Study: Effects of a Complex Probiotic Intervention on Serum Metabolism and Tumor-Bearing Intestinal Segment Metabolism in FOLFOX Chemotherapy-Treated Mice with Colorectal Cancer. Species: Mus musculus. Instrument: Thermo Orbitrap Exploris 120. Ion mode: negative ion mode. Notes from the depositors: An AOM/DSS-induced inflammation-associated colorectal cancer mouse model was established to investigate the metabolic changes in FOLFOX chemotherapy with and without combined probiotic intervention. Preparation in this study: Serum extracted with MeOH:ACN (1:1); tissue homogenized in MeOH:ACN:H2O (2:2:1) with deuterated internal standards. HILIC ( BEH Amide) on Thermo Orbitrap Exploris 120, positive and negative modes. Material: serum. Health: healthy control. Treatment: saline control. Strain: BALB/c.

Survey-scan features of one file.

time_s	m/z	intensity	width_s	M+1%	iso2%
152	778.195	5.1e4	2	-	-
152	297.170	4.9e4	4	-	-
152	271.165	4.8e4	4	-	-
152	167.836	4.8e4	2	-	-
152	171.040	4.8e4	4	-	-
152	789.240	4.6e4	2	-	-
152	270.251	4.6e4	17	-	-
152	316.061	4.5e4	4	-	-
152	102.031	4.1e4	11	-	-
152	389.020	4.1e4	3	-	-
152	172.830	4.0e4	4	-	-
152	82.954	3.8e4	4	-	-
152	401.180	3.8e4	4	-	-
152	242.220	3.7e4	16	-	-
152	199.804	3.6e4	4	-	-
152	168.836	3.4e4	8	-	-
152	301.216	3.4e4	16	-	-
152	331.263	3.2e4	16	-	-
152	258.046	3.2e4	8	-	-
152	437.290	3.1e4	9	-	-
152	236.952	3.1e4	4	-	-
152	195.905	3.0e4	5	-	-
152	260.087	2.7e4	4	-	-
152	236.991	2.7e4	14	-	-
152	260.077	2.7e4	8	-	-
152	224.004	2.6e4	19	-	-
152	206.045	2.6e4	7	-	-
152	239.128	2.3e4	6	-	-
152	99.021	2.3e4	9	-	-
152	211.133	2.2e4	4	-	-
152	149.944	2.1e4	7	-	-
152	161.035	2.1e4	9	-	-
152	111.000	2.0e4	8	-	-
152	268.235	1.9e4	19	-	-
152	155.020	1.8e4	9	-	-
152	352.970	1.8e4	4	-	-
153	597.302	1.5e6	2	-	-
153	75.008	2.8e5	9	-	-
153	170.833	6.7e4	4	-	-
153	172.957	3.5e4	31	-	-
